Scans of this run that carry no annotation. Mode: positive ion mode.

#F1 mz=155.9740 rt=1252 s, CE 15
128.0596:100 120.9524:54 113.0710:50 129.0733:42 129.0586:36 113.9666:35

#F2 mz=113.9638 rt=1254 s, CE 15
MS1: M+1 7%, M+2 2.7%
113.0758:100

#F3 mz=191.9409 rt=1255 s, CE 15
132.9063:100 152.9019:98 107.0484:94 134.8935:79 104.9590:58 136.9297:52 134.0954:52 110.0701:45 132.9013:36 118.9177:28 154.9637:27 169.9178:27 169.1572:23 106.9542:21 135.0412:21

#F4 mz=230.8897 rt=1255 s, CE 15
132.9018:100 127.0542:86 191.1710:86 202.0728:81 133.9005:79 150.9104:75 149.1159:67 174.9279:65 194.9077:65 113.9631:65 144.9332:60 128.9079:56 145.9137:56 168.9296:53 119.0505:52 168.9177:48 128.8938:43 128.9470:36 196.9169:36 130.8981:35 198.9344:35 172.9178:33

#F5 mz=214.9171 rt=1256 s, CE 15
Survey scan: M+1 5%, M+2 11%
136.9053:100 121.9663:69 158.9268:55 179.0363:53 106.9557:50 124.9203:49 119.0608:42 154.0635:38 126.9616:37 128.8955:37 109.0223:36 146.9477:32 112.8991:31 142.9064:27 129.9769:27 149.9082:24 174.9914:24 134.8994:19 194.8789:19 132.9602:18

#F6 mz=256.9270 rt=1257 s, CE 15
140.0689:100 200.9242:49 138.9627:46 198.9353:46 113.9071:36 148.9229:34 198.9267:34 100.0782:33 127.8633:30 146.9372:30 132.9313:30 144.8670:29 238.9364:29 195.9073:27 204.1441:24 157.9019:23 196.9174:23 184.9401:21 199.9328:21 211.9718:21 133.9255:20 132.9035:20

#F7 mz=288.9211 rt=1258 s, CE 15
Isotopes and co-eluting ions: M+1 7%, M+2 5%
160.8719:100 134.8257:96 229.8805:69 128.8683:69 231.8729:68 249.0938:53 213.8463:52 210.8873:52 212.8725:47 178.9075:46 156.8904:45 172.8585:44 234.1945:43 157.8998:41 230.8838:41 182.8584:38 201.8918:38 123.1027:35 144.8671:35 112.8998:33 172.8844:33 182.1841:33

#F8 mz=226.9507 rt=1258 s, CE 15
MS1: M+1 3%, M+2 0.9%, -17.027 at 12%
149.9061:100 132.9057:97 148.9087:69 112.9194:56 142.9222:49 159.9787:43 167.9168:43 185.0516:39 224.9093:38 167.0660:33 150.9126:32 166.8994:32 111.9794:30 166.0787:29 167.1728:28 133.9008:27 134.9611:26 166.9956:26 131.8987:24 220.8314:23 132.9148:22 200.0648:22

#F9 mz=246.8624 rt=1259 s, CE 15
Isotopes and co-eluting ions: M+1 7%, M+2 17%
190.9066:100 100.9284:92 188.9065:91 170.9338:83 172.8613:60 128.9088:57 128.8962:54 229.0819:45 205.1192:37 131.0480:35 162.9091:33 182.9202:32 230.1116:32 114.9229:31 144.9144:31 198.9313:31 225.0757:31 146.9160:31 207.1138:29 145.8754:28 149.9069:28 132.9036:27

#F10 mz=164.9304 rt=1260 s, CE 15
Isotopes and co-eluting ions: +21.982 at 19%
138.0547:100 147.6933:32 109.0399:24

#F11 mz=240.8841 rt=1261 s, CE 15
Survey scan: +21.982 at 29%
159.9341:100 188.9072:98 197.0723:89 133.9113:84 154.9762:84 185.7897:84 223.9113:80 148.9094:73 152.9264:66 128.9069:55 148.9284:55 205.2027:55 106.8449:50 144.9096:48 116.0472:45 165.9236:43 128.0171:41 143.9888:41 164.9063:41 174.9654:41 147.8452:39 116.8770:36

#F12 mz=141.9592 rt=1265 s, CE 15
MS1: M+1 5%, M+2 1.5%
116.0602:100 100.4733:21 100.9548:17

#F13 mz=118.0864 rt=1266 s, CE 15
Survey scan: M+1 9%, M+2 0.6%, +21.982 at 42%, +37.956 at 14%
118.0865:100 102.0142:26 115.9357:23 105.1192:13

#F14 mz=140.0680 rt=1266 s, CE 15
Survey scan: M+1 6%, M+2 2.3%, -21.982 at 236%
100.9561:100

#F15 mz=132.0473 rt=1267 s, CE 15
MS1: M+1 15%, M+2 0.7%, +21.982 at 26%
132.0483:100 105.0358:24

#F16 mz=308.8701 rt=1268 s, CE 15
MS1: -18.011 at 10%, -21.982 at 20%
209.8730:100 250.9016:74 280.2858:65 224.9144:42 144.9332:33 228.8938:32 214.8729:30 176.8844:28 227.8834:26 121.8312:25 170.9312:21 184.9052:20 277.9079:20 204.9032:19 230.8483:19 207.8773:18 192.9267:18 305.7764:18 307.2153:18 178.0797:17 206.8205:17 202.9083:16

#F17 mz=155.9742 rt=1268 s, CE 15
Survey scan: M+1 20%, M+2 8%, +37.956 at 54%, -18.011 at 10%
113.9650:100 100.9308:61 114.9497:59 142.9508:52

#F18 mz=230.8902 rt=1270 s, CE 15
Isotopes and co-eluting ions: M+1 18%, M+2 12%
132.9041:100 203.0049:70 134.8936:41 140.9171:38 172.9322:31 149.9076:27 132.0835:26 148.9145:22 150.9136:20 147.1183:20 174.1279:20 133.9057:19 189.9452:16 163.0647:16 160.9367:15 132.0564:13 158.9272:13 161.0862:13 133.9108:12 148.9469:12 204.0993:11 228.9456:10

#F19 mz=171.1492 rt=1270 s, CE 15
140.1278:100 120.9522:95 120.0454:76 105.0127:54 118.9211:43 106.9721:39 113.9633:39 165.0606:37 114.9497:35 132.9589:29 113.9389:27 138.8996:20 112.9559:19 116.9297:19

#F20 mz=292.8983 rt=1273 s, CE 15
131.8801:100 171.8600:72 176.9590:65 163.1139:57 238.9003:51 233.8735:48 240.9011:48 189.8784:48 197.9596:43 154.0601:42 112.9011:40 203.8941:40 162.8610:37 104.0218:35 233.8365:35 133.0491:34 140.9138:34 158.9216:34 247.8823:32 255.8855:32 210.8399:31 192.8810:29

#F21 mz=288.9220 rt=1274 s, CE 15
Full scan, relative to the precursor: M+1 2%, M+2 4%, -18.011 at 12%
172.8602:100 174.9872:75 156.8904:70 107.8986:67 254.8389:65 144.9612:62 149.9060:57 132.8673:56 156.8663:54 231.8928:49 141.9170:43 172.8671:43 168.9233:42 212.8799:42 203.9104:41 251.8381:40 194.9274:39 166.0119:38 210.8809:37 129.8798:36 162.9083:33 254.8157:32

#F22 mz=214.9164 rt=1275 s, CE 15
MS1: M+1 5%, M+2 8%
140.9719:100 113.9370:85 150.0341:85 176.9940:76 136.9042:70 140.9120:56 117.0548:54 156.9004:54 194.8679:52 173.0491:46 150.1034:41 179.9157:41 196.8591:41 111.9561:41 158.9262:37 140.9172:35 141.0588:35 193.1447:35 155.1721:34 198.9702:33 188.8813:30

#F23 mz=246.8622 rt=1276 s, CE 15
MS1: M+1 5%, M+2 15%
188.9112:100 128.8705:58 160.9123:56 134.9126:46 167.9168:45 132.9042:40 149.1951:32 184.9338:31 118.9263:29 130.9080:28 147.9111:28 149.9053:26 150.9249:24 162.9098:24 105.0720:22 100.9267:21 165.9093:20 105.0678:19 146.9346:18 168.9186:18 109.1006:17 145.1011:17

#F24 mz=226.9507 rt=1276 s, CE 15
132.9069:100 150.9146:56 132.9014:41 150.9071:41 118.9154:38 148.9069:33 136.9311:27 149.9061:25 168.9158:19 187.9419:18 120.9764:18 164.9905:17 134.9040:16 122.9386:16 167.9623:16 135.0768:15 191.0396:14 109.0746:13 149.9201:13 190.9289:12 127.8663:11 149.8739:11

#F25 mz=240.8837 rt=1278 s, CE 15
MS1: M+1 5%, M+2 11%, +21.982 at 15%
138.9659:100 203.8949:82 128.9324:58 151.9203:57 204.0686:55 160.9505:49 167.9110:48 198.9282:47 132.9075:45 206.9073:45 109.9695:43 157.0647:43 164.9426:43 181.0842:43 214.2647:42 163.1678:38 130.9704:37 191.8191:37 233.1888:31 134.9050:29 220.9310:26 140.9096:25

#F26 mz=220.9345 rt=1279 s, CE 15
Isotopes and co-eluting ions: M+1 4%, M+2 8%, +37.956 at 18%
120.9538:100 121.0148:39 160.9690:28 111.8706:28 144.9287:24 138.9612:20 183.9231:19 165.9098:17 204.0911:16 135.9089:15 158.8818:15 199.0937:15 164.9259:15 148.9068:14 165.0551:13 138.9732:11 140.9615:11 171.1280:11 119.0465:10 151.9228:9 174.9249:9 191.0007:9

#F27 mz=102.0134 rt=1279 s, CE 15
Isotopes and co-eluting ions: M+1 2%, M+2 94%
102.1308:100

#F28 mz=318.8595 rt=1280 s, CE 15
237.8680:100 260.8391:85 171.8611:73 284.8480:72 124.9197:61 190.8728:61 140.9581:60 240.8819:60 200.8728:59 283.0370:55 262.8608:51 199.8263:50 172.8663:48 154.0309:46 249.8436:41 279.8302:39 142.0326:38 223.8676:35 244.8727:35 204.9155:34 232.8423:34 283.7688:34

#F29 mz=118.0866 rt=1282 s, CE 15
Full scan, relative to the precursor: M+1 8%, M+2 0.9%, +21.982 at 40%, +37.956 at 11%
118.0853:100

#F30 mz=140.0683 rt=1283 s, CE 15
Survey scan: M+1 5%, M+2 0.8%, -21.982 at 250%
120.0239:100 140.0676:77 101.9635:55

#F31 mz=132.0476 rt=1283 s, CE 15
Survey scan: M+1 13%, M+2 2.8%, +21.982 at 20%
130.0321:100 113.9634:63 132.0499:36

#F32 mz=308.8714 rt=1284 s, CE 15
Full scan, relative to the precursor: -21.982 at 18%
209.8743:100 210.8811:58 251.9003:55 272.8919:42 245.9192:41 218.8741:39 216.8595:38 276.8873:37 262.8629:36 156.0766:35 160.9347:35 178.9050:34 176.9113:32 217.8310:32 192.8815:31 248.8870:31 260.8753:30 229.8534:30 274.8567:30 208.8827:29 250.8951:29 298.8518:29

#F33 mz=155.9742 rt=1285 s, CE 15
113.9639:100 136.8990:100 114.9586:85

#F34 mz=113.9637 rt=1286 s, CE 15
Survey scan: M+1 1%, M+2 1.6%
103.5699:100 110.6119:51

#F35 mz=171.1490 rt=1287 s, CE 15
114.9497:100 159.0679:65 154.0294:61 113.9500:59 138.9653:59 155.1205:57 112.9551:48 155.0307:41 118.9201:33

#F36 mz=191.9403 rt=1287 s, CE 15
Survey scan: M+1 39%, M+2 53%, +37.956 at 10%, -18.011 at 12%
135.0422:100 132.9058:79 119.0442:33 134.8924:31 152.0616:23 108.0525:22 137.0424:21 160.7981:20 152.9539:19 106.9542:15 152.9055:15

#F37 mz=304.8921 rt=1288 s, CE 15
220.8767:100 172.8628:88 290.9301:82 186.8631:78 128.8731:55 174.1861:52 186.9068:52 218.8961:50 100.9558:44 224.8868:42 218.8667:39 213.8744:38 227.8691:37 126.0306:37 118.8749:36 211.8757:36 252.8471:34 189.8723:33 222.8758:33 212.8349:32 214.8896:31 156.8655:30

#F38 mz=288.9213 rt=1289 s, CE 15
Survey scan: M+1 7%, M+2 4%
171.8549:100 281.9677:97 223.9756:77 154.8946:76 212.8700:75 142.9231:73 162.9130:67 249.8828:67 159.8931:65 147.9111:62 156.8840:60 198.9290:60 114.8749:57 207.9004:57 285.8349:57 256.8343:55 172.8670:54 129.0666:53 162.9717:48 213.8931:48 177.9004:47 271.1336:47

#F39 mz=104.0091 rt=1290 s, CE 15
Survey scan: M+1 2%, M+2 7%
103.7051:100

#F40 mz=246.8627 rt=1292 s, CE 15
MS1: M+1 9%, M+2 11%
188.9056:100 182.9310:83 156.8910:75 228.9351:45 198.9252:45 206.9199:44 200.9276:44 162.9109:39 149.9090:39 208.9107:37 145.1698:34 218.9388:31 168.9267:30 144.9152:28 164.9287:27 162.9029:26 191.9146:25 100.9329:25 144.9196:24 183.0715:23 167.9192:23 133.0517:22

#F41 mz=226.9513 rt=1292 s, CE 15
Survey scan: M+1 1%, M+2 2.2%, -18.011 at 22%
132.9032:100 134.9130:57 194.0977:53 156.8921:50 130.8970:39 124.9568:36 158.9744:33 187.0765:32 180.9185:30 158.0730:30 160.9128:29 150.9147:24 164.9793:22 125.0705:22 171.0758:21 144.1369:21 207.0299:20 152.9019:19 143.9446:19 170.9071:19 187.0825:16 150.1949:15

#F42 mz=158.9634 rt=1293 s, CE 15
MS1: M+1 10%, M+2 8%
127.0293:100 115.0595:70

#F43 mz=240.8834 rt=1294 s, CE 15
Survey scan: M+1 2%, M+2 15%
121.1187:100 180.8661:89 192.9778:83 130.0641:77 222.9051:74 139.9241:66 120.9235:63 114.9582:54 116.9443:51 180.9145:49 183.2181:46 216.0378:46 136.9057:43 142.9212:43 185.9690:43 102.9824:40

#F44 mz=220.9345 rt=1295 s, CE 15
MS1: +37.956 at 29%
156.0780:100 132.9049:98 134.9092:98 122.9484:96 165.9095:89 178.9086:85 219.1014:78 205.1568:74 116.9704:70 203.0834:70 146.9081:67 209.0080:65 158.9659:65 207.2312:63 106.0107:54 217.0865:54 133.0193:52 185.9662:52 160.9096:48 206.0877:43 126.0903:33 140.9598:33

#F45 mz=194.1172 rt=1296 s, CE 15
194.1177:100 134.8938:85 120.9519:84 111.9584:72 104.9597:69 135.0456:69 152.0512:48 106.9647:37 152.9044:36 122.9474:34 165.0663:34 146.8922:30 138.9643:28 118.9214:23

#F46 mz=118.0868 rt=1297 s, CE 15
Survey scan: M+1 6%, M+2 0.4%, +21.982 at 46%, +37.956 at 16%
118.0863:100 107.2582:24 115.0972:19 108.6986:17 115.0553:17

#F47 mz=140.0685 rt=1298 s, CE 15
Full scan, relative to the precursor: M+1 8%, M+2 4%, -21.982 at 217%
100.9751:100 140.0696:100 138.0295:58

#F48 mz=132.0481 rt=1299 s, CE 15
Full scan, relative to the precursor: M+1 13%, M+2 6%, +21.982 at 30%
132.0479:100 132.3841:27 132.1327:23

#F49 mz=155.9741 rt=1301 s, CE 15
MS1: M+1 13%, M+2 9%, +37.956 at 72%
141.9562:100 113.9651:84 114.9661:40 141.0506:37 114.9502:27 117.9615:20 120.9523:19

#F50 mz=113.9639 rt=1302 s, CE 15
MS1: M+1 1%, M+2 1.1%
105.8185:100

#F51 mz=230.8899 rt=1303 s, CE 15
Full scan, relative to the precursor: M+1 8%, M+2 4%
132.9044:100 184.8147:69 194.8770:39 150.9137:33 191.9383:29 142.8780:28 153.0612:27 148.9142:24 114.9514:24 128.9449:19 202.0841:19 170.9258:18 173.9410:18 229.1393:18 168.9236:16 152.9018:15 191.9433:15 144.9251:14 149.9095:14 130.8971:13 162.8221:12 168.0007:12

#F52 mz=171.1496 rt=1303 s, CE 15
120.9551:100 132.9614:74 118.9201:59 121.9542:59 128.0610:37 142.0772:35 160.0893:31 145.0964:31

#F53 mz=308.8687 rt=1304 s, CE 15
209.8730:100 209.8673:40 244.8630:29 227.8838:27 215.0831:27 226.9162:26 192.8707:22 262.8862:22 110.0369:19 185.8307:19 254.0962:19 292.9058:18 253.1529:17 274.8802:16 232.8982:15 135.9200:14 158.0830:13 243.8732:13 260.8962:13 214.8606:13 222.9181:13 240.9281:13

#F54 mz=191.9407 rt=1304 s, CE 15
135.0456:100 150.9138:37 152.8997:35 107.1344:33 158.0921:33 136.0487:26 132.9050:25 138.9628:24 134.8908:21 138.1266:20 118.9207:18 122.9481:17 135.0391:17 134.9903:17 135.0837:17 122.9676:17 116.9312:15 134.9086:12 152.9041:8

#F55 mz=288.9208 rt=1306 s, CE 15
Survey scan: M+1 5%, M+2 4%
172.8616:100 229.8745:85 108.0668:77 182.9259:75 236.9587:75 232.8405:72 232.9052:68 213.8622:65 254.8667:65 102.9790:64 262.7920:60 172.8527:55 254.8401:54 109.0536:52 231.8657:49 251.0430:48 156.8676:46 128.8934:45 190.8764:45 206.9027:45 156.8894:43 152.9019:42

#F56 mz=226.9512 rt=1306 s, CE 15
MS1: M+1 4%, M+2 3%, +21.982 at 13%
149.9063:100 149.9111:81 133.9041:73 132.9013:62 167.9178:62 148.9095:55 171.1158:53 172.9015:42 167.9274:40 167.9090:33 192.9330:30 193.9246:24 130.8979:23 136.9034:23 198.0464:23 166.9190:20 116.0472:18 127.9540:17 169.8697:15 186.9088:15 164.9088:15

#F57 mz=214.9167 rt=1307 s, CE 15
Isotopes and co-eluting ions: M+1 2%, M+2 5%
157.0977:100 176.9618:96 132.9716:91 175.9402:83 169.9114:78 202.8467:73 140.9147:73 118.9201:70 142.9639:70 174.9726:70 129.0401:65 156.9260:65

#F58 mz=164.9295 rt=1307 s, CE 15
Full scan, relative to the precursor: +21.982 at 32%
136.0207:100 136.0742:69 139.0530:61 145.9106:58

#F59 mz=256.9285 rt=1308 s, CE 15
140.0700:100 198.9320:98 134.9153:59 156.9593:58 194.9096:50 140.0652:46 120.9522:45 150.9138:44 224.9108:42 200.9217:41 163.0368:39 128.8704:34 197.8937:34 218.9330:32 200.9272:31 176.9018:28 108.8992:28 197.8753:27 201.9264:27 192.9383:27 137.8776:27 141.9121:26

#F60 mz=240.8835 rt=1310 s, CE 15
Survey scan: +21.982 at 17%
102.0288:100 164.9287:91 144.0321:53 134.9676:45 141.9356:43 166.8395:43 170.9099:41 132.9085:40 140.9613:40 112.8698:36 205.0590:36 209.1042:36 132.9237:33 139.1117:33 136.9066:31 182.9626:29 225.1656:29 133.9221:28 141.0198:28 130.9679:27 112.9002:26 162.8968:26

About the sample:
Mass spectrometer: Waters SYNAPT G2-S
